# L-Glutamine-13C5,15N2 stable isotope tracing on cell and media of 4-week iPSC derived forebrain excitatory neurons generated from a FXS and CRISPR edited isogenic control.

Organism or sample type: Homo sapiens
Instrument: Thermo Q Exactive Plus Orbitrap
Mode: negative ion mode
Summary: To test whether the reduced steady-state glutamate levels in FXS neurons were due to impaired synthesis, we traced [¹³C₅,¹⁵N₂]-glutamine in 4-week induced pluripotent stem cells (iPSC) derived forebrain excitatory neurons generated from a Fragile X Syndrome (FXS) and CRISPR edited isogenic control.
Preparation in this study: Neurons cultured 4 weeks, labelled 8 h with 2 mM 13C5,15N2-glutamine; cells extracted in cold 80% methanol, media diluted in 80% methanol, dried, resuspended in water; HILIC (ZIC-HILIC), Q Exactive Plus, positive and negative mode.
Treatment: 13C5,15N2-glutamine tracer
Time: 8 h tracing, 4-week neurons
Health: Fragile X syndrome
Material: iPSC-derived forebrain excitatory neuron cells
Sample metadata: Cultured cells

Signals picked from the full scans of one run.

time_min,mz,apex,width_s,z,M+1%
7.37,230.104,7.2e4,3,-,-
7.37,200.093,7.2e4,10,-,-
7.37,110.925,7.1e4,10,-,-
7.37,173.957,6.3e4,7,-,-
7.37,168.831,6.2e4,6,-,-
7.37,396.865,6.2e4,5,-,-
7.37,441.001,5.6e4,7,-,-
7.37,260.918,5.5e4,7,-,-
7.37,311.912,2.4e5,7,-,-
7.37,252.942,2.2e5,8,-,-
7.37,364.889,1.9e5,7,1,15
7.37,384.078,1.7e5,7,1,22
7.37,268.902,1.6e5,9,-,-
7.37,259.921,9.9e4,9,-,-
7.37,254.939,9.7e4,6,-,-
7.37,277.932,7.5e4,7,-,-
7.37,389.020,7.4e4,7,-,-
7.39,288.090,4.5e5,7,1,13
7.39,363.023,3.4e5,8,1,19
7.39,246.057,3.0e5,11,-,-
7.39,287.912,2.8e5,8,-,-
7.39,232.082,2.2e5,8,1,10
7.39,197.957,2.1e5,9,-,-
7.39,372.971,1.9e5,6,-,-
7.39,202.072,1.8e5,7,-,-
7.39,144.869,1.8e5,10,-,-
7.39,146.866,1.7e5,11,-,-
7.39,150.886,1.6e5,17,-,-
7.39,292.892,1.3e5,6,-,-
7.39,163.039,1.3e5,19,-,-
7.39,362.027,1.3e5,9,-,-
7.39,346.891,1.2e5,7,-,-
7.39,108.901,9.4e4,10,-,-
7.39,270.899,8.8e4,6,-,-
7.39,250.007,8.5e4,7,-,-
7.39,143.053,8.1e4,17,-,-
7.39,196.064,8.0e4,14,-,-
7.39,266.804,7.9e4,10,-,-
7.39,315.905,7.9e4,7,-,-
7.39,148.863,7.8e4,10,-,-
7.39,278.125,6.8e4,10,-,-
7.39,192.087,6.5e4,10,-,-
7.39,370.869,6.3e4,6,-,-
7.39,290.906,6.3e4,7,-,-
7.39,206.067,5.5e4,9,-,-
7.39,208.845,5.5e4,7,-,-
7.40,262.093,2.0e5,6,1,6
7.40,338.051,1.2e5,7,1,30
7.40,270.798,1.1e5,7,-,-
7.40,248.018,6.6e4,7,-,-
7.42,294.994,3.6e5,6,-,-
7.42,251.004,3.5e5,6,-,-
7.42,390.982,3.4e5,7,1,14
7.42,206.071,1.8e5,9,-,-
7.42,195.050,8.9e4,14,-,-
7.42,171.831,8.8e4,22,-,-
7.42,310.971,8.2e4,7,-,-
7.42,382.088,8.0e4,7,-,-
7.42,389.985,7.9e4,7,-,-
7.42,303.049,7.6e4,11,-,-
7.42,267.035,7.6e4,7,-,-
7.42,232.993,5.5e4,9,-,-
7.42,422.070,5.5e4,7,-,-
7.42,480.117,9.0e4,6,-,-
7.44,112.984,3.3e5,146,-,-
7.44,134.894,3.0e5,19,-,-
7.44,105.018,1.8e5,17,-,-
7.44,134.864,1.6e5,23,-,-
7.44,111.008,1.5e5,19,-,-
7.44,390.036,7.5e4,6,-,-
7.44,187.097,6.7e4,13,-,-
7.44,110.898,6.2e4,10,-,-
7.44,174.040,6.1e4,6,-,-
7.44,88.003,5.7e4,11,-,-
7.45,338.063,5.0e5,13,1,11
7.45,391.033,2.3e5,5,1,14
7.45,361.008,1.7e5,11,-,-
7.45,380.088,1.2e5,6,-,-
7.45,583.198,7.9e4,9,1,16
7.47,158.081,4.1e5,20,-,-
7.47,192.066,3.4e5,14,-,-
7.47,383.047,2.8e5,6,-,-
7.47,126.935,2.2e5,359,-,-
7.47,396.021,1.4e5,11,1,16
7.47,472.131,1.3e5,6,1,20
7.47,371.137,1.3e5,5,-,-
7.47,136.862,9.9e4,9,-,-
7.47,158.846,6.6e4,20,-,-
7.49,199.804,4.7e5,11,-,-
7.49,169.833,1.7e5,22,-,-
7.49,167.836,1.2e5,14,-,-
7.49,201.801,1.1e5,9,-,-
7.49,186.977,7.5e4,6,-,-
7.49,168.835,5.7e4,10,-,-
7.49,206.082,5.5e4,6,-,-
7.49,368.125,1.3e5,7,-,-
7.51,87.007,4.9e5,24,-,-
7.51,92.024,4.8e5,6,-,-
7.51,82.028,4.4e5,7,-,-
7.51,157.051,4.2e5,7,-,-
7.51,148.051,4.2e5,6,-,-
7.51,122.035,4.1e5,7,-,-
7.51,134.035,3.7e5,6,-,-
7.51,105.045,3.5e5,7,-,-
7.51,171.067,3.4e5,7,-,-
7.51,82.040,3.3e5,7,-,-
7.51,150.066,3.0e5,6,-,-
7.51,124.050,2.9e5,7,-,-
7.51,95.024,2.8e5,7,-,-
7.51,186.078,2.7e5,6,-,-
7.51,107.024,2.6e5,6,-,-
7.51,90.008,2.6e5,6,-,-
7.51,110.035,2.5e5,6,-,-
7.51,189.077,2.1e5,6,-,-
7.51,125.035,2.1e5,6,-,-
7.51,111.055,1.8e5,7,-,-
7.51,138.066,1.6e5,7,-,-
7.51,173.082,1.6e5,9,-,-
7.51,172.062,1.5e5,7,-,-
7.51,198.078,1.5e5,6,-,-
7.51,146.071,1.4e5,7,-,-
7.51,201.077,1.3e5,6,-,-
7.51,135.055,1.2e5,6,-,-
7.51,108.055,1.2e5,6,-,-
7.51,166.061,1.2e5,6,-,-
7.51,114.018,9.3e4,16,-,-
7.51,139.050,9.2e4,10,-,-
7.51,185.082,8.8e4,14,-,-
7.51,225.089,8.6e4,6,-,-
7.51,151.050,8.6e4,6,-,-
7.51,228.089,8.6e4,5,-,-
7.51,230.105,6.4e4,6,-,-
7.51,186.113,6.3e4,6,-,-
7.51,455.978,6.3e4,10,-,-
7.52,378.073,2.3e5,9,-,-
7.52,470.169,1.3e5,10,1,22
7.52,475.058,8.9e4,7,1,15
7.54,83.012,4.0e5,11,-,-
7.54,118.040,3.5e5,7,-,-
7.54,120.056,3.3e5,7,-,-
7.54,121.051,3.2e5,6,-,-
7.54,130.040,3.0e5,6,-,-
7.54,323.079,2.9e5,10,-,-
7.54,175.062,2.8e5,6,-,-
7.54,159.067,2.7e5,7,-,-
7.54,133.051,2.6e5,4,-,-
7.54,147.067,2.3e5,6,-,-
7.54,162.066,2.2e5,7,-,-
7.54,282.120,2.1e5,17,-,-
7.54,177.077,1.8e5,4,-,-
7.54,318.011,1.6e5,7,-,-
7.54,158.060,1.2e5,21,-,-
7.54,126.055,1.1e5,24,-,-
7.54,96.008,9.0e4,7,-,-
7.54,133.040,9.0e4,6,-,-
7.54,135.970,8.8e4,13,-,-
7.54,170.081,8.6e4,17,-,-
7.54,188.057,7.0e4,6,-,-
7.54,164.115,5.9e4,11,-,-
7.54,468.153,2.1e5,8,1,17
7.54,281.249,1.6e5,133,-,-
7.54,345.080,6.3e4,13,-,-
7.54,559.133,5.7e4,6,1,16
7.54,257.034,5.6e4,6,-,-
7.56,215.024,4.4e5,17,-,-
7.56,246.062,2.6e5,4,-,-
7.56,72.992,2.5e5,6,-,-
7.56,257.819,2.3e5,4,-,-
7.56,255.822,2.2e5,4,-,-
7.56,157.086,1.6e5,136,-,-
7.56,275.000,1.5e5,6,-,-
7.56,425.065,1.4e5,5,1,22
7.56,217.018,1.4e5,6,-,-
7.56,214.929,1.2e5,13,-,-
7.56,236.114,8.8e4,21,-,-
7.56,403.083,8.2e4,10,-,-
7.56,322.083,8.2e4,9,-,-
7.56,193.071,7.0e4,7,-,-
7.56,172.830,6.7e4,9,-,-
7.56,138.055,6.2e4,6,-,-
7.56,276.997,6.0e4,7,-,-
7.56,467.157,5.8e4,9,-,-
7.56,150.055,5.6e4,14,-,-
7.56,100.984,5.5e4,11,-,-
7.57,303.921,2.1e5,4,-,-
7.57,305.918,1.4e5,4,-,-
7.57,339.898,1.4e5,5,-,-
7.57,341.895,1.3e5,5,-,-
7.57,328.046,1.2e5,3,-,-
7.57,259.816,6.4e4,5,-,-
7.59,302.086,9.0e4,7,-,-
7.61,141.003,1.1e5,9,-,-
7.61,176.071,1.0e5,20,-,-
7.61,213.186,8.3e4,21,-,-
7.63,219.034,2.7e5,21,-,-
7.63,233.043,1.8e5,10,-,-
7.63,377.100,7.2e4,7,-,-
7.63,395.097,5.7e4,4,-,-
7.63,329.066,5.5e4,9,-,-
7.66,215.046,2.0e5,16,-,-
